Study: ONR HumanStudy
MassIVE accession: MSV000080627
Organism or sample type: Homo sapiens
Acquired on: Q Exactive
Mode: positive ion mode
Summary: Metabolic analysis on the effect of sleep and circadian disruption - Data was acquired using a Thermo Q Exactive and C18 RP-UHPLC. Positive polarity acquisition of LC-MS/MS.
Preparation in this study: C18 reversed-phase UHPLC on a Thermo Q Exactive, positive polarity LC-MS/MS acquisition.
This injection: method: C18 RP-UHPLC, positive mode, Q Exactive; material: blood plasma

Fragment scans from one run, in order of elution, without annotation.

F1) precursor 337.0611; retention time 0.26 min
|| MZ || Abund ||
|| 80.9479 || 44 ||
|| 82.9449 || 37 ||
|| 90.9765 || 13 ||
|| 96.9217 || 100 ||
|| 132.0032 || 10 ||
|| 135.0028 || 11 ||
|| 140.0682 || 15 ||
|| 204.0242 || 17 ||
|| 279.0553 || 9 ||
|| 337.0609 || 65 ||

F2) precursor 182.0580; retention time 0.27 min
|| MZ || Abund ||
|| 100.1119 || 1 ||
|| 125.0209 || 16 ||
|| 140.0680 || 1 ||
|| 182.0578 || 100 ||

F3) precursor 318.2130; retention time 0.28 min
|| MZ || Abund ||
|| 80.9479 || 35 ||
|| 134.0188 || 5 ||
|| 135.0028 || 14 ||
|| 138.9065 || 7 ||
|| 140.0682 || 11 ||
|| 144.1019 || 100 ||
|| 145.1054 || 8 ||
|| 175.1188 || 25 ||
|| 191.0402 || 6 ||
|| 203.0526 || 28 ||

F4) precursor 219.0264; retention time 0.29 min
|| MZ || Abund ||
|| 80.9478 || 9 ||
|| 82.9449 || 70 ||
|| 85.0283 || 20 ||
|| 90.9765 || 26 ||
|| 144.1019 || 100 ||
|| 145.1053 || 9 ||
|| 159.0504 || 6 ||
|| 160.0343 || 11 ||
|| 162.0499 || 43 ||
|| 177.0609 || 7 ||

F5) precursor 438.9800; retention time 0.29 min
|| MZ || Abund ||
|| 62.9820 || 3 ||
|| 80.9479 || 12 ||
|| 82.9449 || 3 ||
|| 112.8956 || 3 ||
|| 135.0029 || 5 ||
|| 199.9904 || 4 ||
|| 207.0139 || 4 ||
|| 381.0235 || 14 ||
|| 403.0072 || 100 ||
|| 404.0105 || 11 ||

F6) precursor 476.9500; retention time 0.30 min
|| MZ || Abund ||
|| 96.9217 || 23 ||
|| 98.9188 || 11 ||
|| 112.8956 || 25 ||
|| 114.8930 || 12 ||
|| 199.9907 || 19 ||
|| 359.0430 || 38 ||
|| 381.0251 || 74 ||
|| 403.0073 || 100 ||
|| 404.0110 || 18 ||
|| 418.9815 || 11 ||

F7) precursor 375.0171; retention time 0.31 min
|| MZ || Abund ||
|| 80.9479 || 27 ||
|| 82.9449 || 3 ||
|| 112.8959 || 2 ||
|| 135.0028 || 19 ||
|| 154.9691 || 2 ||
|| 196.8650 || 4 ||
|| 210.9884 || 2 ||
|| 285.0212 || 9 ||
|| 303.0311 || 6 ||
|| 375.0162 || 100 ||

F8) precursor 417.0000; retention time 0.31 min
|| MZ || Abund ||
|| 62.9820 || 3 ||
|| 199.9906 || 26 ||
|| 255.0320 || 9 ||
|| 269.0477 || 4 ||
|| 323.0193 || 7 ||
|| 337.0350 || 5 ||
|| 353.0302 || 2 ||
|| 359.0431 || 9 ||
|| 381.0252 || 100 ||
|| 382.0281 || 11 ||

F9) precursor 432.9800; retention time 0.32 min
|| MZ || Abund ||
|| 80.9479 || 4 ||
|| 135.0029 || 10 ||
|| 204.0275 || 3 ||
|| 315.0769 || 3 ||
|| 337.0610 || 33 ||
|| 359.0435 || 7 ||
|| 375.0167 || 3 ||
|| 396.9987 || 100 ||
|| 398.0019 || 11 ||
|| 398.9987 || 6 ||

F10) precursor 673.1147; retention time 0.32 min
|| MZ || Abund ||
|| 199.9905 || 8 ||
|| 204.0242 || 9 ||
|| 279.0549 || 5 ||
|| 315.0785 || 67 ||
|| 316.0820 || 9 ||
|| 337.0610 || 100 ||
|| 338.0641 || 13 ||
|| 381.0251 || 38 ||
|| 382.0280 || 5 ||
|| 673.1143 || 6 ||

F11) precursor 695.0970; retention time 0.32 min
|| MZ || Abund ||
|| 204.0244 || 12 ||
|| 269.0476 || 23 ||
|| 287.0582 || 10 ||
|| 315.0793 || 49 ||
|| 337.0609 || 58 ||
|| 338.0645 || 10 ||
|| 359.0432 || 100 ||
|| 360.0465 || 13 ||
|| 403.0076 || 21 ||
|| 695.0962 || 11 ||

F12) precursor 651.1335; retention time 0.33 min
|| MZ || Abund ||
|| 182.0422 || 2 ||
|| 199.9907 || 2 ||
|| 269.0477 || 6 ||
|| 287.0581 || 3 ||
|| 301.0372 || 2 ||
|| 315.0788 || 100 ||
|| 316.0822 || 13 ||
|| 317.0840 || 2 ||
|| 359.0432 || 46 ||
|| 360.0463 || 6 ||

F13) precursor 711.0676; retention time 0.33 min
|| MZ || Abund ||
|| 112.8967 || 9 ||
|| 315.0789 || 100 ||
|| 316.0877 || 13 ||
|| 331.0591 || 8 ||
|| 337.0609 || 46 ||
|| 353.0344 || 58 ||
|| 359.0504 || 10 ||
|| 375.0165 || 98 ||
|| 376.0253 || 9 ||
|| 418.9828 || 12 ||

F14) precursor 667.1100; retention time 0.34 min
|| MZ || Abund ||
|| 285.0217 || 2 ||
|| 315.0785 || 53 ||
|| 316.0820 || 7 ||
|| 331.0529 || 18 ||
|| 332.0544 || 2 ||
|| 337.0611 || 2 ||
|| 353.0338 || 4 ||
|| 375.0152 || 100 ||
|| 376.0178 || 13 ||
|| 377.0153 || 6 ||

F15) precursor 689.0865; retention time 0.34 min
|| MZ || Abund ||
|| 182.0451 || 3 ||
|| 315.0437 || 5 ||
|| 315.0785 || 100 ||
|| 316.0818 || 13 ||
|| 331.0533 || 6 ||
|| 337.0601 || 9 ||
|| 353.0352 || 99 ||
|| 354.0380 || 13 ||
|| 355.0345 || 8 ||
|| 396.9972 || 32 ||

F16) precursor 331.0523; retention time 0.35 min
|| MZ || Abund ||
|| 56.9652 || 5 ||
|| 181.0670 || 2 ||
|| 199.0783 || 4 ||
|| 225.0547 || 11 ||
|| 243.0644 || 12 ||
|| 269.0431 || 8 ||
|| 287.0541 || 19 ||
|| 288.0628 || 3 ||
|| 305.0651 || 8 ||
|| 331.0525 || 100 ||

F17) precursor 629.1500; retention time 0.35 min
|| MZ || Abund ||
|| 132.0033 || 2 ||
|| 203.0765 || 3 ||
|| 204.0241 || 7 ||
|| 221.0871 || 2 ||
|| 247.0658 || 2 ||
|| 279.0554 || 3 ||
|| 315.0783 || 14 ||
|| 316.0816 || 2 ||
|| 337.0608 || 100 ||
|| 338.0640 || 12 ||

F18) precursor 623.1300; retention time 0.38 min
|| MZ || Abund ||
|| 225.0543 || 10 ||
|| 243.0646 || 16 ||
|| 261.0788 || 4 ||
|| 269.0434 || 9 ||
|| 287.0541 || 37 ||
|| 288.0567 || 4 ||
|| 305.0643 || 13 ||
|| 331.0441 || 100 ||
|| 332.0470 || 14 ||
|| 349.0547 || 5 ||

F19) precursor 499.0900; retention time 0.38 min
|| MZ || Abund ||
|| 251.9840 || 10 ||
|| 264.9874 || 50 ||
|| 287.0594 || 11 ||
|| 324.0007 || 100 ||
|| 325.0038 || 16 ||
|| 331.0438 || 20 ||
|| 353.0277 || 15 ||
|| 367.9916 || 28 ||
|| 381.0252 || 15 ||
|| 403.0147 || 10 ||

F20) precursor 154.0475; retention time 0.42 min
|| MZ || Abund ||
|| 72.9372 || 4 ||
|| 83.0604 || 3 ||
|| 93.0444 || 2 ||
|| 95.0602 || 6 ||
|| 110.0712 || 100 ||
|| 111.0438 || 2 ||
|| 113.9637 || 10 ||
|| 130.9820 || 2 ||
|| 131.9743 || 5 ||
|| 154.0490 || 17 ||

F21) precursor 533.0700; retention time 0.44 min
|| MZ || Abund ||
|| 222.0466 || 10 ||
|| 239.0087 || 16 ||
|| 251.9806 || 11 ||
|| 264.9874 || 50 ||
|| 280.0156 || 9 ||
|| 324.0006 || 100 ||
|| 325.0038 || 13 ||
|| 353.0333 || 10 ||
|| 367.9918 || 28 ||
|| 369.1131 || 13 ||

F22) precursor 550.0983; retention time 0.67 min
|| MZ || Abund ||
|| 112.1005 || 5 ||
|| 144.0823 || 2 ||
|| 146.0600 || 18 ||
|| 188.0706 || 100 ||
|| 189.0737 || 12 ||
|| 205.0971 || 32 ||
|| 206.1003 || 6 ||
|| 302.0181 || 8 ||
|| 346.0081 || 7 ||
|| 347.0188 || 4 ||

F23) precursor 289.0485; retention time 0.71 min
|| MZ || Abund ||
|| 174.0250 || 6 ||
|| 192.0332 || 10 ||
|| 215.0489 || 6 ||
|| 217.0647 || 14 ||
|| 235.0753 || 9 ||
|| 243.0469 || 5 ||
|| 261.0540 || 100 ||
|| 262.0577 || 15 ||
|| 279.0644 || 34 ||
|| 280.0721 || 5 ||

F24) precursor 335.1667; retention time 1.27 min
|| MZ || Abund ||
|| 141.9991 || 8 ||
|| 197.0786 || 13 ||
|| 215.0902 || 20 ||
|| 249.0375 || 4 ||
|| 267.0450 || 39 ||
|| 285.0606 || 4 ||
|| 293.0273 || 5 ||
|| 311.0397 || 7 ||
|| 319.9213 || 4 ||
|| 335.1663 || 100 ||

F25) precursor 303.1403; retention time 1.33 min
|| MZ || Abund ||
|| 105.0345 || 6 ||
|| 175.0365 || 7 ||
|| 192.0351 || 7 ||
|| 210.0468 || 29 ||
|| 236.0261 || 23 ||
|| 254.0373 || 53 ||
|| 259.0451 || 6 ||
|| 263.9088 || 69 ||
|| 281.9175 || 19 ||
|| 303.1404 || 100 ||

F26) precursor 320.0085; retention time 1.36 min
|| MZ || Abund ||
|| 105.0335 || 100 ||
|| 183.9837 || 14 ||
|| 189.9962 || 13 ||
|| 199.9794 || 10 ||
|| 207.0005 || 29 ||
|| 208.0069 || 11 ||
|| 233.9881 || 50 ||
|| 234.9919 || 47 ||
|| 251.9952 || 89 ||
|| 253.0019 || 12 ||

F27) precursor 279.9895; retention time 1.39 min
|| MZ || Abund ||
|| 105.0335 || 100 ||
|| 124.0884 || 6 ||
|| 149.0232 || 32 ||
|| 204.0465 || 21 ||
|| 210.0468 || 13 ||
|| 214.9252 || 7 ||
|| 234.9531 || 6 ||
|| 236.0258 || 20 ||
|| 254.0375 || 28 ||
|| 257.9704 || 7 ||

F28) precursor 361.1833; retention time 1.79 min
|| MZ || Abund ||
|| 88.7440 || 2 ||
|| 115.8190 || 2 ||
|| 305.1604 || 2 ||
|| 361.1828 || 100 ||

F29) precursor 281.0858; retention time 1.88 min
|| MZ || Abund ||
|| 108.0443 || 43 ||
|| 124.0869 || 91 ||
|| 125.0907 || 34 ||
|| 156.0112 || 27 ||
|| 157.0147 || 28 ||
|| 158.0066 || 42 ||
|| 204.0436 || 62 ||
|| 205.0467 || 72 ||
|| 206.0388 || 100 ||
|| 281.0863 || 87 ||

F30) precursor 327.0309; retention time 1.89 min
|| MZ || Abund ||
|| 181.0171 || 42 ||
|| 199.0278 || 91 ||
|| 206.0108 || 7 ||
|| 217.0382 || 13 ||
|| 244.9782 || 15 ||
|| 262.9890 || 100 ||
|| 263.9925 || 9 ||
|| 280.9994 || 91 ||
|| 286.0049 || 18 ||
|| 304.0155 || 14 ||

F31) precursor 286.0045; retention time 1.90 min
|| MZ || Abund ||
|| 163.0084 || 7 ||
|| 181.0170 || 33 ||
|| 184.0065 || 5 ||
|| 199.0278 || 100 ||
|| 200.0315 || 11 ||
|| 217.0382 || 12 ||
|| 244.9825 || 10 ||
|| 262.9888 || 71 ||
|| 263.9958 || 6 ||
|| 280.9993 || 60 ||

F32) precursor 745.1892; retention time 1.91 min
|| MZ || Abund ||
|| 108.0442 || 3 ||
|| 124.0869 || 11 ||
|| 156.0112 || 11 ||
|| 204.0436 || 35 ||
|| 205.0467 || 3 ||
|| 206.0399 || 1 ||
|| 213.1132 || 1 ||
|| 279.0901 || 100 ||
|| 280.0929 || 16 ||
|| 281.0862 || 3 ||

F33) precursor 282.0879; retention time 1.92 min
|| MZ || Abund ||
|| 92.0493 || 10 ||
|| 108.0443 || 27 ||
|| 124.0869 || 61 ||
|| 125.0906 || 12 ||
|| 158.0065 || 43 ||
|| 205.0466 || 11 ||
|| 206.0389 || 100 ||
|| 207.0424 || 15 ||
|| 213.1134 || 7 ||
|| 282.0891 || 24 ||

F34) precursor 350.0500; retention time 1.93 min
|| MZ || Abund ||
|| 181.0171 || 42 ||
|| 199.0279 || 84 ||
|| 217.0383 || 11 ||
|| 244.9783 || 12 ||
|| 262.9890 || 100 ||
|| 263.9921 || 11 ||
|| 280.9994 || 93 ||
|| 282.0024 || 12 ||
|| 286.0046 || 24 ||
|| 304.0150 || 16 ||

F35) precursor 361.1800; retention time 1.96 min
|| MZ || Abund ||
|| 203.0824 || 8 ||
|| 232.9880 || 21 ||
|| 241.0966 || 75 ||
|| 242.1028 || 10 ||
|| 255.1145 || 10 ||
|| 256.1199 || 56 ||
|| 257.1261 || 13 ||
|| 329.1485 || 94 ||
|| 330.1581 || 21 ||
|| 361.1828 || 100 ||

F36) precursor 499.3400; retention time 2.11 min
|| MZ || Abund ||
|| 100.0759 || 9 ||
|| 102.0913 || 78 ||
|| 198.1489 || 100 ||
|| 204.8050 || 7 ||
|| 274.8211 || 7 ||
|| 499.3396 || 18 ||

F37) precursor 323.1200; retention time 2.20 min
|| MZ || Abund ||
|| 54.9835 || 1 ||
|| 70.0656 || 2 ||
|| 97.8723 || 2 ||
|| 323.1217 || 100 ||

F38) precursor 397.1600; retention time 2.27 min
|| MZ || Abund ||
|| 361.1830 || 4 ||
|| 397.1599 || 100 ||

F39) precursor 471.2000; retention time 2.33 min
|| MZ || Abund ||
|| 108.0455 || 2 ||
|| 113.0220 || 1 ||
|| 156.0133 || 1 ||
|| 156.0766 || 3 ||
|| 259.1183 || 1 ||
|| 311.0793 || 2 ||
|| 353.0909 || 2 ||
|| 435.2193 || 6 ||
|| 436.2230 || 1 ||
|| 471.1967 || 100 ||

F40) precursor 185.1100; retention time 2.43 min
|| MZ || Abund ||
|| 55.9348 || 24 ||
|| 84.9597 || 100 ||
|| 102.9702 || 23 ||
|| 105.9347 || 15 ||
|| 123.9454 || 19 ||
|| 128.9508 || 14 ||
|| 143.9967 || 20 ||
|| 162.0071 || 24 ||
|| 163.9400 || 30 ||
|| 181.9508 || 21 ||

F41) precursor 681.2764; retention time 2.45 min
|| MZ || Abund ||
|| 152.0704 || 80 ||
|| 224.1108 || 33 ||
|| 266.1211 || 20 ||
|| 267.1171 || 45 ||
|| 284.1317 || 25 ||
|| 285.1223 || 100 ||
|| 286.1317 || 23 ||
|| 299.1441 || 18 ||
|| 429.1654 || 90 ||
|| 430.1776 || 23 ||

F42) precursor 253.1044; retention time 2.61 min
|| MZ || Abund ||
|| 55.9352 || 6 ||
|| 165.0926 || 6 ||
|| 183.9144 || 7 ||
|| 201.9263 || 8 ||
|| 213.0101 || 6 ||
|| 213.9224 || 54 ||
|| 231.0174 || 11 ||
|| 231.9323 || 14 ||
|| 236.9422 || 8 ||
|| 253.1041 || 100 ||

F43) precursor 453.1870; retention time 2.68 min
|| MZ || Abund ||
|| 70.0659 || 3 ||
|| 115.0395 || 7 ||
|| 186.0421 || 5 ||
|| 204.0673 || 4 ||
|| 209.0197 || 4 ||
|| 291.0991 || 11 ||
|| 413.2720 || 6 ||
|| 417.2137 || 7 ||
|| 453.1866 || 100 ||

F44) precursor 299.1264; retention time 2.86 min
|| MZ || Abund ||
|| 194.9408 || 4 ||
|| 212.9520 || 4 ||
|| 227.0816 || 10 ||
|| 227.1173 || 15 ||
|| 240.0928 || 8 ||
|| 241.0966 || 6 ||
|| 255.0872 || 5 ||
|| 255.1123 || 100 ||
|| 256.1174 || 19 ||
|| 283.1067 || 9 ||

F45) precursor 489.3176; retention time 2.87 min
|| MZ || Abund ||
|| 102.0912 || 100 ||
|| 123.1181 || 15 ||
|| 128.1073 || 5 ||
|| 202.1078 || 3 ||
|| 326.2032 || 4 ||
|| 345.1921 || 6 ||
|| 453.1942 || 3 ||
|| 489.3161 || 25 ||

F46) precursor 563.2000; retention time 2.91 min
|| MZ || Abund ||
|| 89.0596 || 16 ||
|| 133.0873 || 4 ||
|| 184.1985 || 2 ||
|| 317.3319 || 2 ||
|| 345.1945 || 2 ||
|| 491.2508 || 2 ||
|| 527.2300 || 6 ||
|| 528.2310 || 2 ||
|| 529.2219 || 2 ||
|| 563.1990 || 100 ||

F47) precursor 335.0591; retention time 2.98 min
|| MZ || Abund ||
|| 228.1249 || 2 ||
|| 232.1158 || 3 ||
|| 242.1001 || 5 ||
|| 255.1166 || 3 ||
|| 256.1154 || 11 ||
|| 257.1230 || 2 ||
|| 284.1104 || 7 ||
|| 302.1206 || 6 ||
|| 316.1357 || 3 ||
|| 335.0596 || 100 ||

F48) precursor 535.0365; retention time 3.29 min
|| MZ || Abund ||
|| 142.0686 || 9 ||
|| 144.0841 || 12 ||
|| 188.0739 || 100 ||
|| 293.9567 || 16 ||
|| 301.9796 || 21 ||
|| 302.9872 || 75 ||
|| 303.9896 || 11 ||
|| 347.9686 || 11 ||
|| 348.9751 || 39 ||
|| 535.0356 || 18 ||

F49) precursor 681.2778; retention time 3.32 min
|| MZ || Abund ||
|| 66.9259 || 6 ||
|| 188.0740 || 7 ||
|| 205.1005 || 27 ||
|| 299.1377 || 100 ||
|| 300.1483 || 27 ||
|| 429.1686 || 8 ||
|| 559.6815 || 7 ||
|| 569.3630 || 6 ||
|| 597.4880 || 7 ||
|| 649.2634 || 10 ||

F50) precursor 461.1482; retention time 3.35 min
|| MZ || Abund ||
|| 112.9911 || 8 ||
|| 131.0032 || 12 ||
|| 149.0142 || 6 ||
|| 225.0426 || 7 ||
|| 285.0834 || 4 ||
|| 341.1054 || 34 ||
|| 342.1154 || 7 ||
|| 415.1426 || 100 ||
|| 416.1465 || 28 ||
|| 417.1553 || 4 ||

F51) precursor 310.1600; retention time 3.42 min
|| MZ || Abund ||
|| 70.0658 || 4 ||
|| 81.0703 || 4 ||
|| 114.0555 || 4 ||
|| 156.0110 || 13 ||
|| 156.0786 || 13 ||
|| 169.0877 || 4 ||
|| 232.1361 || 11 ||
|| 278.1377 || 100 ||
|| 279.1406 || 23 ||
|| 286.9253 || 8 ||

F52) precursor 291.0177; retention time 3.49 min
|| MZ || Abund ||
|| 55.9349 || 21 ||
|| 132.0656 || 22 ||
|| 133.0648 || 100 ||
|| 134.0682 || 12 ||
|| 160.0602 || 43 ||
|| 183.0113 || 11 ||
|| 194.0028 || 9 ||
|| 209.9973 || 11 ||
|| 268.0018 || 32 ||
|| 286.0126 || 18 ||

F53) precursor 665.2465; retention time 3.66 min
|| MZ || Abund ||
|| 101.0243 || 11 ||
|| 188.0705 || 100 ||
|| 189.0761 || 12 ||
|| 233.0915 || 34 ||
|| 269.0951 || 15 ||
|| 315.1009 || 62 ||
|| 315.1381 || 87 ||
|| 316.1043 || 13 ||
|| 316.1428 || 16 ||
|| 333.1069 || 20 ||

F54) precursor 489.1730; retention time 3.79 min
|| MZ || Abund ||
|| 89.0602 || 5 ||
|| 172.9301 || 5 ||
|| 172.9454 || 19 ||
|| 190.9554 || 7 ||
|| 327.1680 || 7 ||
|| 345.1793 || 13 ||
|| 407.1263 || 13 ||
|| 425.1298 || 28 ||
|| 443.1420 || 100 ||
|| 444.1418 || 23 ||

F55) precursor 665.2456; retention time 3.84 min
|| MZ || Abund ||
|| 172.0779 || 24 ||
|| 188.0707 || 95 ||
|| 205.0971 || 26 ||
|| 233.0917 || 64 ||
|| 315.1010 || 100 ||
|| 315.1380 || 77 ||
|| 316.1425 || 22 ||
|| 333.1082 || 38 ||
|| 511.1969 || 25 ||
|| 529.2200 || 23 ||

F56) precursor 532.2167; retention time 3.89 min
|| MZ || Abund ||
|| 154.9342 || 28 ||
|| 172.9428 || 100 ||
|| 190.9533 || 85 ||
|| 195.9588 || 93 ||
|| 213.9728 || 84 ||
|| 427.1458 || 29 ||
|| 445.1560 || 79 ||
|| 446.1686 || 14 ||
|| 486.1846 || 31 ||
|| 487.1936 || 6 ||

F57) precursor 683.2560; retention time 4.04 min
|| MZ || Abund ||
|| 172.0760 || 36 ||
|| 188.0710 || 35 ||
|| 190.0891 || 22 ||
|| 215.0845 || 32 ||
|| 271.1122 || 23 ||
|| 315.0974 || 100 ||
|| 315.1370 || 24 ||
|| 317.1182 || 30 ||
|| 333.1495 || 33 ||
|| 511.1998 || 36 ||

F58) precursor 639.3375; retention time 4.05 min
|| MZ || Abund ||
|| 89.0604 || 5 ||
|| 147.1180 || 6 ||
|| 173.1343 || 7 ||
|| 253.1711 || 6 ||
|| 253.1947 || 100 ||
|| 254.1984 || 26 ||
|| 271.2100 || 53 ||
|| 272.2125 || 7 ||
|| 409.2820 || 5 ||
|| 447.2364 || 23 ||

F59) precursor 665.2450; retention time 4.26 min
|| MZ || Abund ||
|| 188.0709 || 65 ||
|| 205.1003 || 20 ||
|| 232.0874 || 17 ||
|| 233.0920 || 48 ||
|| 315.1010 || 100 ||
|| 315.1381 || 99 ||
|| 316.1048 || 23 ||
|| 316.1414 || 18 ||
|| 333.1069 || 27 ||
|| 529.2091 || 23 ||

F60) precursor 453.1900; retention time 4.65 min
|| MZ || Abund ||
|| 53.9372 || 5 ||
|| 104.1074 || 7 ||
|| 184.0742 || 10 ||
|| 210.1873 || 11 ||
|| 277.2284 || 9 ||
|| 413.2731 || 27 ||
|| 453.1877 || 100 ||
